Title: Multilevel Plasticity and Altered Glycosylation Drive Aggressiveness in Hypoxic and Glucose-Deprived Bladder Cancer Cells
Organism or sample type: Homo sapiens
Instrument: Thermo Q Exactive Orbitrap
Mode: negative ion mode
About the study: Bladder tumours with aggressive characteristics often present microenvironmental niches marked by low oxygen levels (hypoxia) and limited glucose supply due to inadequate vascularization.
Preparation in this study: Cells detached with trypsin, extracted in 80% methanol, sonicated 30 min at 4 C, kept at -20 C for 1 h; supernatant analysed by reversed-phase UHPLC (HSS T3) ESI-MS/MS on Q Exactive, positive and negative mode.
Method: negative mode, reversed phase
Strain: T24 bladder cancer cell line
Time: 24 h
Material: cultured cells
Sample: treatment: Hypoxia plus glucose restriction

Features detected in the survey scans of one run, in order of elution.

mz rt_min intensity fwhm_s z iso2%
144.9034 15.57 5.4e5 5 - -
292.8923 15.57 5.3e5 7 - -
100.9028 15.57 5.2e5 7 - -
428.8675 15.57 4.7e5 6 - -
219.1757 15.57 4.6e5 9 - -
375.8556 15.57 4.2e5 9 - -
174.9628 15.57 3.9e5 7 - -
147.9385 15.57 3.9e5 10 - -
460.8054 15.57 3.7e5 7 - -
540.8231 15.57 3.2e5 6 - -
202.9183 15.57 3.1e5 4 - -
318.8559 15.57 3.1e5 5 - -
256.9214 15.57 2.8e5 7 - -
539.8263 15.57 2.6e5 7 - -
344.9024 15.57 2.5e5 9 - -
332.8610 15.57 2.4e5 5 - -
180.8400 15.57 2.2e5 15 - -
476.7780 15.57 2.1e5 9 - -
308.8273 15.57 1.9e5 9 - -
310.8647 15.57 1.9e5 6 - -
496.8557 15.57 1.8e5 5 - -
608.8116 15.57 1.8e5 5 - -
175.0196 15.57 1.7e5 10 - -
255.2336 15.59 5.5e5 145 - -
110.9835 15.59 5.0e5 5 - -
157.1229 15.59 4.3e5 11 - -
204.9568 15.59 4.1e5 6 - -
191.9285 15.59 3.8e5 10 - -
602.7944 15.59 3.4e5 6 - -
115.0756 15.59 3.0e5 11 - -
137.0350 15.59 2.0e5 11 - -
110.9329 15.59 1.7e5 6 - -
241.2179 15.59 1.6e5 13 - -
444.8409 15.59 1.6e5 6 - -
178.8400 15.59 1.4e5 9 - -
354.8920 15.59 1.0e5 5 - -
250.8590 15.61 5.9e5 35 - -
438.8573 15.61 2.1e5 10 - -
222.8636 15.61 2.1e5 13 - -
376.8867 15.61 1.8e5 9 - -
316.8714 15.61 1.5e5 19 - -
227.2020 15.61 1.5e5 26 - -
208.9611 15.61 1.3e5 8 - -
203.9368 15.63 6.4e5 14 - -
466.8179 15.63 5.9e5 18 - -
202.9611 15.63 5.9e5 8 - -
519.3289 15.63 5.8e5 6 - -
254.9423 15.63 4.9e5 9 - -
184.9500 15.63 3.7e5 6 - -
547.3244 15.63 3.6e5 5 - -
370.8698 15.63 3.2e5 19 - -
340.8369 15.63 3.0e5 19 - -
376.8523 15.63 2.8e5 13 - -
263.9167 15.63 2.7e5 6 - -
291.9118 15.63 2.2e5 11 - -
322.9299 15.63 2.2e5 6 - -
306.8304 15.63 1.8e5 9 - -
259.9197 15.63 1.5e5 6 - -
226.9460 15.63 1.5e5 11 - -
238.9161 15.63 1.3e5 17 - -
159.9464 15.63 1.2e5 8 - -
212.9581 15.65 5.4e5 17 - -
219.9847 15.65 3.9e5 14 - -
252.9040 15.65 3.3e5 15 - -
308.8994 15.65 3.3e5 10 - -
137.9171 15.65 3.2e5 11 - -
306.9383 15.65 3.2e5 17 - -
386.8429 15.65 2.9e5 19 - -
346.9385 15.65 2.5e5 6 - -
408.9090 15.65 1.4e5 8 - -
340.9214 15.67 5.4e5 11 - -
320.9342 15.67 5.0e5 10 - -
218.9706 15.67 5.0e5 17 - -
138.8595 15.67 4.2e5 14 - -
190.9751 15.67 3.7e5 9 - -
232.7644 15.67 3.5e5 8 - -
386.8827 15.67 3.4e5 14 - -
308.9417 15.67 3.2e5 8 - -
325.8343 15.67 3.0e5 19 - -
102.9558 15.67 2.9e5 10 - -
297.8390 15.67 2.9e5 18 - -
380.9140 15.67 2.8e5 8 - -
270.9424 15.67 2.6e5 10 - -
358.8887 15.67 2.3e5 9 - -
448.8548 15.67 2.3e5 11 - -
234.7618 15.67 2.2e5 8 - -
290.9015 15.67 2.1e5 11 - -
420.8601 15.67 2.0e5 10 - -
348.9294 15.67 1.8e5 10 - -
90.9970 15.67 1.7e5 20 - -
294.8806 15.67 1.7e5 15 - -
317.8994 15.67 1.6e5 8 - -
370.9112 15.67 1.6e5 6 - -
288.9281 15.67 1.5e5 10 - -
374.9331 15.67 1.5e5 6 - -
278.9434 15.67 1.4e5 14 - -
232.9152 15.67 1.4e5 5 - -
359.8991 15.67 1.3e5 10 - -
300.9032 15.67 1.3e5 8 - -
488.8470 15.67 1.2e5 8 - -
248.8879 15.67 1.2e5 8 - -
352.9062 15.67 1.2e5 8 - -
260.9329 15.67 1.1e5 9 - -
338.9175 15.69 6.2e5 10 - -
162.9826 15.69 5.0e5 23 - -
118.0082 15.69 4.7e5 14 - -
328.8985 15.69 4.6e5 14 - -
176.9984 15.69 4.5e5 13 - -
326.8312 15.69 3.6e5 19 - -
236.9690 15.69 3.5e5 17 - -
278.9504 15.69 2.9e5 9 - -
378.8754 15.69 2.6e5 9 - -
366.9122 15.69 2.4e5 10 - -
188.9492 15.69 2.3e5 13 - -
406.8702 15.69 2.2e5 10 - -
310.9225 15.69 2.2e5 9 - -
175.9204 15.69 1.9e5 11 - -
268.9538 15.69 1.9e5 10 - -
346.8908 15.69 1.8e5 9 - -
218.9826 15.69 1.8e5 18 - -
330.8940 15.69 1.6e5 15 - -
312.8553 15.69 1.6e5 20 - -
148.9838 15.69 1.6e5 24 - -
174.8651 15.69 1.5e5 12 - -
258.9529 15.69 1.5e5 15 - -
266.9529 15.69 1.4e5 13 - -
236.9420 15.69 1.4e5 8 - -
165.8918 15.69 1.3e5 9 - -
240.9239 15.69 1.2e5 12 - -
508.8337 15.69 1.2e5 9 - -
183.9538 15.69 1.1e5 9 - -
229.9594 15.71 5.4e5 15 - -
185.9495 15.71 4.4e5 15 - -
170.8330 15.71 4.3e5 10 - -
150.9765 15.71 3.5e5 19 - -
267.9221 15.71 3.4e5 14 - -
140.9535 15.71 3.2e5 17 - -
150.9887 15.71 3.2e5 23 - -
184.9628 15.71 2.9e5 17 - -
352.8716 15.71 2.8e5 14 - -
168.8360 15.71 2.8e5 10 - -
316.8022 15.71 2.5e5 14 - -
248.9131 15.71 2.3e5 18 - -
224.9512 15.71 2.2e5 14 - -
226.9815 15.71 2.0e5 15 - -
172.8300 15.71 1.9e5 12 - -
173.9983 15.71 1.8e5 8 - -
201.9940 15.71 1.6e5 8 - -
266.8859 15.71 1.5e5 19 - -
367.8470 15.71 1.4e5 11 - -
350.8679 15.71 1.3e5 5 - -
355.8967 15.71 1.3e5 11 - -
364.8907 15.71 1.2e5 10 - -
295.9669 15.71 1.2e5 6 - -
295.9169 15.71 1.1e5 13 - -
379.8696 15.71 1.0e5 8 - -
456.7896 15.71 8.9e4 8 - -
300.8911 15.74 6.2e5 17 - -
240.8794 15.74 5.9e5 17 - -
267.9720 15.74 5.9e5 11 - -
196.9438 15.74 4.8e5 15 - -
310.8581 15.74 4.4e5 17 - -
161.8842 15.74 4.0e5 14 - -
270.9299 15.74 3.4e5 17 - -
396.8393 15.74 3.1e5 17 - -
206.9177 15.74 2.6e5 14 - -
146.0034 15.74 2.5e5 11 - -
164.8356 15.74 2.5e5 13 - -
242.9348 15.74 2.3e5 15 - -
368.8447 15.74 2.3e5 15 - -
206.9832 15.74 2.2e5 14 - -
257.0004 15.74 2.2e5 9 - -
268.9196 15.74 2.2e5 15 - -
199.8498 15.74 2.1e5 13 - -
220.9885 15.74 2.0e5 14 - -
192.9936 15.74 2.0e5 15 - -
207.9656 15.74 1.9e5 8 - -
259.9343 15.74 1.6e5 12 - -
396.8729 15.74 1.5e5 15 - -
257.9548 15.74 1.5e5 13 - -
187.9419 15.74 1.4e5 18 - -
242.9176 15.74 1.4e5 17 - -
149.0030 15.74 1.3e5 6 - -
229.0051 15.74 1.3e5 6 - -
288.8070 15.74 1.2e5 9 - -
176.8578 15.74 1.1e5 27 - -
384.8884 15.74 1.1e5 10 - -
111.0191 15.74 9.4e4 17 - -
190.8583 15.74 8.3e4 14 - -
197.8523 15.76 4.5e5 12 - -
195.8551 15.76 3.0e5 14 - -
202.9397 15.76 2.9e5 12 - -
192.9105 15.76 2.4e5 10 - -
284.9186 15.76 2.2e5 15 - -
249.9114 15.76 2.0e5 14 - -
234.9794 15.76 2.0e5 9 - -
310.8390 15.76 1.8e5 15 - -
336.8808 15.76 1.5e5 17 - -
397.8567 15.76 1.5e5 10 - -
141.9591 15.76 1.3e5 13 - -
191.9554 15.76 1.3e5 11 - -
200.9336 15.76 1.2e5 11 - -
354.8678 15.76 1.0e5 12 - -
163.8819 15.76 1.0e5 6 - -
324.9436 15.76 9.5e4 9 - -
305.9271 15.76 9.5e4 8 - -
151.9040 15.76 8.7e4 12 - -
170.9458 15.78 2.8e5 19 - -
178.9998 15.78 2.4e5 10 - -
269.9368 15.78 2.1e5 12 - -
255.9480 15.78 2.0e5 10 - -
242.8764 15.78 2.0e5 15 - -
245.9511 15.78 1.8e5 14 - -
222.9852 15.78 1.7e5 27 - -
370.8388 15.78 1.7e5 17 - -
176.9789 15.78 1.4e5 35 - -
181.9171 15.78 1.4e5 9 - -
318.8700 15.78 1.3e5 8 - -
227.9526 15.78 1.3e5 12 - -
321.8732 15.78 1.2e5 22 - -
225.0020 15.80 4.3e5 24 - -
213.8835 15.80 1.5e5 27 - -
198.9409 15.80 1.3e5 13 - -
264.9640 15.80 1.2e5 18 - -
268.8747 15.80 1.2e5 10 - -
188.8615 15.80 1.1e5 6 - -
327.8488 15.80 9.2e4 12 - -
408.7903 15.80 8.3e4 12 - -
267.8996 15.82 4.5e5 21 - -
223.9632 15.82 3.3e5 26 - -
246.9659 15.82 2.9e5 15 - -
169.9685 15.82 2.3e5 35 - -
219.9301 15.82 1.8e5 13 - -
521.7755 15.82 1.6e5 19 - -
312.9134 15.82 1.5e5 13 - -
328.8861 15.82 1.2e5 12 - -
265.8960 15.82 1.0e5 15 - -
196.9210 15.82 9.7e4 6 - -
395.8653 15.82 9.3e4 8 - -
469.7992 15.82 8.9e4 25 - -
335.8999 15.84 2.3e5 23 - -
236.9139 15.84 1.6e5 18 - -
338.8902 15.84 1.4e5 14 - -
435.8225 15.84 1.2e5 36 - -
295.8942 15.84 1.1e5 18 - -
497.7929 15.84 8.6e4 12 - -
252.9972 15.86 2.1e5 20 - -
384.8265 15.86 1.1e5 34 - -
363.8939 15.89 2.0e5 24 - -
139.9775 15.89 1.9e5 32 - -
247.9243 15.89 1.6e5 25 - -
244.9142 15.89 1.6e5 38 - -
246.9427 15.89 1.6e5 15 - -
304.9085 15.89 1.3e5 44 - -
183.9253 15.89 1.2e5 25 - -
424.8191 15.89 1.1e5 54 - -
512.7586 15.89 1.0e5 25 - -
367.8366 15.91 5.9e5 25 - -
257.8825 15.91 2.2e5 35 - -
205.9159 15.91 2.2e5 39 - -
285.8778 15.91 1.5e5 33 - -
221.9051 15.91 1.4e5 25 - -
445.8136 15.91 1.3e5 21 - -
357.8082 15.91 1.2e5 25 - -
505.8025 15.91 1.2e5 13 - -
452.7902 15.91 1.1e5 10 - -
281.8848 15.91 9.8e4 14 - -
234.9293 15.91 9.2e4 17 - -
347.8494 15.91 9.2e4 18 - -
295.8329 15.91 8.9e4 10 - -
146.0242 15.91 8.8e4 27 - -
396.7903 15.93 3.8e5 42 - -
268.8254 15.93 2.2e5 57 - -
338.8333 15.93 2.2e5 36 - -
366.8284 15.93 1.9e5 27 - -
197.9638 15.93 1.8e5 31 - -
265.9160 15.93 1.4e5 39 - -
453.7873 15.93 1.2e5 82 - -
346.8421 15.93 9.4e4 27 - -
379.8218 15.93 8.8e4 30 - -
234.8638 15.93 8.3e4 20 - -
296.8524 15.93 8.1e4 6 - -
392.8476 15.95 2.1e5 26 - -
284.9016 15.95 2.0e5 39 - -
158.9345 15.95 1.6e5 29 - -
484.7635 15.95 1.4e5 29 - -
307.8911 15.95 1.4e5 30 - -
395.8308 15.95 1.3e5 27 - -
391.8033 15.95 1.2e5 31 - -
207.9414 15.95 1.2e5 45 - -
413.8420 15.95 1.0e5 16 - -
198.9065 15.95 1.0e5 16 - -
388.8170 15.95 1.0e5 8 - -
104.9198 15.95 9.4e4 70 - -
165.9022 15.95 9.0e4 50 - -
145.9302 15.97 3.2e5 45 - -
498.7858 15.97 3.1e5 38 - -
276.8588 15.97 2.5e5 33 - -
269.9073 15.97 2.2e5 31 - -
208.9313 15.97 2.1e5 29 - -
286.8981 15.97 2.1e5 45 - -
177.9408 15.97 1.9e5 41 - -
384.8391 15.97 1.8e5 31 - -
244.8852 15.97 1.7e5 45 - -
393.7866 15.97 1.2e5 39 - -
142.8753 15.97 1.0e5 94 - -
356.8434 15.97 9.7e4 72 - -
492.7736 15.97 8.5e4 13 - -
365.8408 15.97 8.4e4 12 - -
202.0090 15.97 7.8e4 17 - -
424.7849 15.99 4.2e5 49 - -
301.8629 15.99 3.2e5 37 - -
397.8696 15.99 1.9e5 58 - -
211.8926 15.99 1.7e5 34 - -
281.8760 15.99 1.5e5 29 - -
390.7955 15.99 1.3e5 25 - -
496.7889 15.99 1.2e5 51 - -
412.7721 15.99 1.0e5 29 - -
97.9585 15.99 9.2e4 18 - -
448.7518 15.99 9.0e4 30 - -
198.9026 15.99 8.9e4 30 - -
395.7820 16.02 5.1e5 39 - -
151.0330 16.02 1.4e5 16 - -
441.7752 16.02 1.3e5 33 - -
469.7821 16.02 1.1e5 30 - -
186.9298 16.02 1.1e5 62 - -
440.8295 16.02 1.0e5 18 - -
242.8881 16.04 5.1e5 47 - -
515.7754 16.04 1.4e5 33 - -
541.7121 16.04 1.3e5 34 - -
274.8759 16.04 1.2e5 47 - -
223.9023 16.04 8.6e4 16 - -
303.7849 16.04 8.4e4 61 - -
412.8340 16.04 8.3e4 10 - -
327.8692 16.04 7.0e4 18 - -
408.7930 16.04 7.0e4 7 - -
273.8679 16.06 4.1e5 33 - -
343.8466 16.06 3.9e5 61 - -
302.8213 16.06 2.1e5 27 - -
408.8122 16.06 1.8e5 43 - -
322.8644 16.06 1.5e5 35 - -
135.9013 16.06 1.2e5 37 - -
230.8781 16.06 1.0e5 46 - -
312.8162 16.06 9.4e4 28 - -
212.8973 16.06 8.9e4 9 - -
484.7149 16.06 8.3e4 13 - -
150.9205 16.06 8.3e4 35 - -
385.7533 16.06 7.9e4 18 - -
96.9846 16.06 7.6e4 42 - -
261.8759 16.06 7.1e4 10 - -
367.7871 16.08 2.4e5 42 - -
218.8858 16.08 2.1e5 39 - -
309.8701 16.08 1.2e5 37 - -
239.8881 16.08 8.8e4 17 - -
247.8396 16.10 4.7e5 36 - -
178.9698 16.10 4.4e5 29 - -
358.8113 16.10 2.5e5 33 1 -
296.8647 16.10 1.5e5 34 - -
245.8602 16.10 1.5e5 41 - -
155.9092 16.10 1.2e5 41 - -
167.8816 16.10 1.0e5 74 - -
98.9634 16.10 1.0e5 65 - -
311.8188 16.10 9.9e4 33 - -
419.7491 16.10 9.7e4 26 - -
447.7436 16.10 9.5e4 21 - -
207.9395 16.10 9.1e4 30 - -
121.9059 16.10 8.1e4 86 - -
413.7807 16.10 7.9e4 13 - -
330.8164 16.12 5.2e5 33 - -
178.9708 16.12 3.8e5 36 - -
248.8477 16.12 1.7e5 39 - -
278.8808 16.12 1.2e5 65 - -
171.9042 16.12 1.2e5 57 - -
526.7490 16.12 1.1e5 74 - -
392.8349 16.12 8.1e4 10 - -
309.8618 16.12 7.4e4 14 - -
201.9242 16.12 7.0e4 16 - -
285.8179 16.12 7.0e4 18 - -
422.7895 16.15 8.6e4 29 - -
258.8736 16.15 7.3e4 40 - -
291.8665 16.17 4.3e5 71 - -
169.8976 16.17 1.7e5 34 - -
194.9276 16.17 1.5e5 49 - -
179.0024 16.17 1.4e5 17 - -
183.8770 16.17 1.2e5 54 - -
198.8809 16.17 1.0e5 100 - -
381.8012 16.17 8.6e4 33 - -
275.9184 16.17 7.9e4 21 - -
351.8457 16.17 7.8e4 22 - -
178.9162 16.19 5.8e5 20 - -
185.8925 16.19 4.3e5 67 - -
204.9317 16.19 2.1e5 25 - -
175.9779 16.19 1.7e5 35 - -
365.7755 16.19 9.4e4 9 - -
222.8982 16.19 8.0e4 17 - -
388.8170 16.19 7.5e4 22 - -
216.9101 16.21 7.7e4 14 - -
361.8134 16.21 6.0e4 12 - -
341.8190 16.26 9.7e4 108 - -
212.8973 16.26 8.1e4 38 - -
